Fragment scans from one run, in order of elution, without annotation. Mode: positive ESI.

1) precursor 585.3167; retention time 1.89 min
585.316:100 467.207:17 385.202:14 425.196:9 368.174:9 439.212:8 386.208:7 549.292:5 468.207:5 485.209:5 525.300:5 285.102:5 568.292:4

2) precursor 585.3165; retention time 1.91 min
585.317:100 385.200:14 467.206:14 368.174:9 439.211:9 425.196:8 468.213:5 568.295:5

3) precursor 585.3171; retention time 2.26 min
585.317:100 467.206:14 385.201:14 439.208:11 425.197:10 368.175:8 568.289:8 285.102:5 550.277:4 426.194:4 508.269:4 567.309:4

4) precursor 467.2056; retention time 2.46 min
467.207:100 449.196:32 324.113:8 241.111:6 450.197:5 285.103:4 410.186:4

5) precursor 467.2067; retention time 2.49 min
467.207:100 449.196:23 450.196:7 324.114:6 241.113:5 285.103:4 282.102:2 257.108:2 325.113:2 410.184:2 210.074:1 267.091:1 242.118:1 407.188:1

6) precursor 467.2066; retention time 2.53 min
467.207:100 449.196:20 324.113:8 241.113:4 450.198:4 285.103:4 410.186:3 282.104:3 239.096:1 325.120:1 392.174:1 224.087:1 407.185:1

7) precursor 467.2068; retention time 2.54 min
467.207:100 449.197:17 450.198:9 241.112:7 324.113:7 285.103:3 368.176:3 282.100:3 257.107:2 239.097:2 242.116:2

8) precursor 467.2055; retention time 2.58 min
467.207:100 449.195:19 324.110:7 450.197:5 257.106:4 285.102:4 410.183:4 239.101:4 241.113:4

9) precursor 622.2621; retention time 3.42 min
622.262:100 607.302:7 540.002:4 507.200:4 491.240:2 604.251:2 589.286:2 475.990:2

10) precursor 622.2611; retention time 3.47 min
622.263:100 607.302:3 507.200:3 604.254:2 576.254:2

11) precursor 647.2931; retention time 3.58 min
647.293:100 645.269:12

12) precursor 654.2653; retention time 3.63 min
654.264:100 651.213:60 652.218:26 537.221:13 636.256:8 471.174:5 652.267:5 554.162:4 536.150:4 213.069:4 439.158:4 606.255:4 321.049:4 406.139:4

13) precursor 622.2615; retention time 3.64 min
622.263:100 622.024:27 621.268:5

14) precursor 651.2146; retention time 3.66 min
651.214:100 647.294:23 648.295:15 649.306:14 536.151:8 649.222:7 537.219:6 537.156:6 605.208:5 295.073:4 321.049:3 338.047:3 636.252:3 293.058:3

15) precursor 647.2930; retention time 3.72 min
647.293:100 645.272:5

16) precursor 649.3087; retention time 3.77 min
649.310:100 647.292:44 646.264:22 647.383:3 536.156:3

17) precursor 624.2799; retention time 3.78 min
624.281:100 606.270:90 605.285:37 607.274:21 622.027:20 506.219:20 507.201:18 463.213:18 425.195:13 622.260:11 588.259:8 407.185:7 385.204:7 590.274:6

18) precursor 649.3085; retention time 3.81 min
649.308:100 647.293:41 646.259:10 645.273:3

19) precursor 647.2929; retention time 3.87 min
647.293:100 645.274:5

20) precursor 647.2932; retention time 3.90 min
647.293:100 645.278:2

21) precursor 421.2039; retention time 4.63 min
421.204:100 377.190:13 223.105:12 403.194:12 348.153:8 305.111:8 239.100:6 360.188:6 196.096:6 404.199:5 277.115:4 207.112:4 349.158:4 250.116:3

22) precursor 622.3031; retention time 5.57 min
622.306:100 405.212:19 440.200:14 340.183:12 505.223:6 477.983:6 378.201:5

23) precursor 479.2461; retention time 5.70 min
479.246:100 297.142:10 406.216:9 405.210:8 197.126:8 305.111:5 348.151:4 306.115:4 391.207:4 252.132:4 223.107:3

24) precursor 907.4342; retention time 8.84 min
907.436:100 889.425:37 661.288:20 890.426:13 707.329:7 662.293:6 226.951:6 891.435:6 396.181:5 663.304:4 536.257:4

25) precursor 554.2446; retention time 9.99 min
554.245:100 536.232:14 518.229:6 537.238:6

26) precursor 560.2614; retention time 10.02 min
560.261:100 513.212:3 558.236:2

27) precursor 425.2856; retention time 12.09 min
425.285:100 425.356:6

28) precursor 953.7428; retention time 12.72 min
953.742:100 226.951:11 297.297:7 158.967:6 200.953:6 336.928:4

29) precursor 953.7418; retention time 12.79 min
953.743:100 311.315:5 226.952:4 297.296:4 329.321:4 529.427:4 200.953:4

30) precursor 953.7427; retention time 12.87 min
953.743:100 158.964:6 297.299:6 311.313:4 200.952:4 950.830:4 226.954:4 411.186:3 446.334:3 263.094:3 193.054:3

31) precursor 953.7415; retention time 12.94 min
953.744:100 311.312:5 297.297:4 226.953:4 697.611:3 179.004:3 529.426:3 158.967:2 445.333:2 200.955:2

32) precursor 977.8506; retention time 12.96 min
977.851:100 226.954:6 907.349:4 938.852:4 200.953:3 939.864:3

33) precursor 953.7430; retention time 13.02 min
953.743:100 297.296:5 226.951:3 200.951:3 530.430:3 529.427:2 158.966:2 446.335:2

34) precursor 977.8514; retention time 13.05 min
977.853:100 200.953:6 226.952:6 938.868:4 572.862:3 413.269:2

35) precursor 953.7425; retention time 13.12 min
953.744:100 297.297:4 226.951:3 200.953:3 529.429:3 949.824:2 158.966:2 530.429:2 951.867:2 193.055:2 445.331:2 298.303:2 311.313:2 179.002:1

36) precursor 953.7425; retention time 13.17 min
953.743:100 297.297:4 200.952:3 226.953:3 179.004:2 529.425:2 445.335:2 193.052:2 446.336:2 697.616:2 951.874:1

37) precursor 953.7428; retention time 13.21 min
953.743:100 200.954:3 297.298:3 158.966:3 298.301:2 226.952:2 277.148:2 546.862:2 949.829:1 315.308:1 311.311:1 530.429:1 951.824:1 698.617:1

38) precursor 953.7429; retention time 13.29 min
953.743:100 226.951:4 297.297:4 311.311:3 445.333:2 200.953:2 179.003:2 158.965:2 446.334:2 298.302:1 548.442:1 277.147:1 439.218:1 449.290:1

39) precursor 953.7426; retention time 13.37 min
953.743:100 297.297:4 226.951:3 158.965:3 529.426:3 697.616:2 200.954:2 951.839:2 311.310:2 336.925:2 949.814:2 431.280:1 446.335:1 263.093:1

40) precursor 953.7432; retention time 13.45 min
953.744:100 226.953:3 297.296:2 446.336:2 158.967:2 698.616:2 311.313:2 200.952:1 193.053:1 530.433:1 277.145:1 445.329:1 950.830:1 298.299:1

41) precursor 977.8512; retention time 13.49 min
977.853:100 938.862:4 226.952:4 939.861:3 937.862:2 940.863:2 572.869:2

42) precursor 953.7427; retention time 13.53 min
953.743:100 311.312:2 297.297:2 226.952:2 200.953:2 447.331:2 530.429:1 698.616:1 298.299:1 158.964:1 446.334:1 193.017:1 278.148:1 263.096:1

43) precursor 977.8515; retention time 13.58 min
977.852:100 226.952:5 938.859:4 158.966:4 939.861:3 200.953:2 179.004:2 940.860:2

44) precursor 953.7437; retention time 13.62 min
953.743:100 297.296:3 311.310:2 200.953:1 315.308:1 530.430:1 697.615:1 951.884:1 446.338:1 699.612:1 529.428:1 267.040:1 277.147:1 336.926:1

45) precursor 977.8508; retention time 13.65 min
977.852:100 938.860:4 226.952:4 937.863:3 939.864:3 200.953:3

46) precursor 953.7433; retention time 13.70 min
953.743:100 297.297:4 200.953:2 529.429:2 226.953:2 311.312:2 158.966:2 530.430:2 949.825:1 193.054:1 697.619:1 312.313:1 950.823:1 179.003:1

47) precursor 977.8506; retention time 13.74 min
977.851:100 226.952:4 938.857:4 939.857:3 200.954:3 937.855:3 158.967:2 940.859:2 975.849:1

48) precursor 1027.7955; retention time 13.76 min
1027.800:100 1025.803:44 226.952:8 158.966:6 200.952:5 298.299:4 249.082:3

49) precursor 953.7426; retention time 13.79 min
953.743:100 226.951:2 311.312:2 277.147:2 529.427:2 158.966:2 174.956:2 445.334:2 200.952:2 531.421:2 697.618:2 297.296:1 298.298:1 179.001:1

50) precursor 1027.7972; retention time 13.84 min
1027.797:100 1025.803:52 226.951:9 1022.858:6 158.966:5 771.669:4

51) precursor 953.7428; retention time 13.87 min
953.744:100 297.296:3 226.950:2 311.312:2 298.299:2 529.426:2 216.943:2 949.811:1 445.333:1 446.333:1 174.956:1 179.002:1 200.954:1 371.314:1

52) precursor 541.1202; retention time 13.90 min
541.120:100 281.051:18 282.052:13 283.049:10 147.067:5 327.966:4 326.966:3 328.963:3 284.050:3 416.035:2 342.018:2 343.015:2 221.086:2 299.063:2

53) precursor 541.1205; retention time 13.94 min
541.120:100 281.051:17 282.052:12 283.049:10 147.068:5 328.963:3 326.964:3 327.966:3 284.050:3 221.085:2 207.033:2 200.953:2 417.034:2 416.036:2

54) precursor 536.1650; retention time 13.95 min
281.051:100 282.052:20 147.068:19 326.966:18 221.085:12 341.018:11 299.061:10 283.049:10 415.036:10 207.034:6 327.966:6 265.020:4 416.037:4 328.965:4

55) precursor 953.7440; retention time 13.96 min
953.743:100 297.296:2 226.952:2 193.053:1 179.001:1 200.953:1 180.003:1 951.726:1 530.429:1 298.298:1 549.444:1 311.311:1 697.611:1 949.821:1

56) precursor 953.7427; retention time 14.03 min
953.743:100 297.297:3 226.952:2 200.953:2 445.333:2 529.429:2 158.966:1 530.432:1 263.096:1 698.615:1 179.002:1 311.312:1 193.053:1 298.298:1

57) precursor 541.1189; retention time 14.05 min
541.120:100 281.051:21 200.953:16 282.052:16 283.048:11 147.068:6 328.966:5 326.965:4 149.066:3 208.035:3 221.086:3 284.051:3 417.038:3 301.061:3

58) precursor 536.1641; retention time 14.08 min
281.051:100 282.051:32 283.049:23 147.068:17 326.965:16 415.037:14 299.062:13 341.018:12 416.035:12 221.084:11 190.943:9 327.964:9 207.032:8 223.065:7

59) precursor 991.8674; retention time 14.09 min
991.868:100 355.069:18 341.017:9 226.952:8 281.050:8 221.085:8 429.087:7 200.952:7 939.857:6 371.100:5 207.035:4 158.966:4 266.998:4 356.073:4

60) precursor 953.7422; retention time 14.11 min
953.744:100 297.296:4 226.951:2 529.430:2 200.954:2 311.312:2 547.438:2 530.429:2 158.964:2 329.323:2 951.726:2 949.820:1 277.146:1 298.302:1

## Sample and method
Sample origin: Streptomyces
Acquired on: Bruker maXis ESI Quadrupole TOF
Extract: methanol, solid phase extraction
Material: agar culture extract
Medium: YPM agar
Accession: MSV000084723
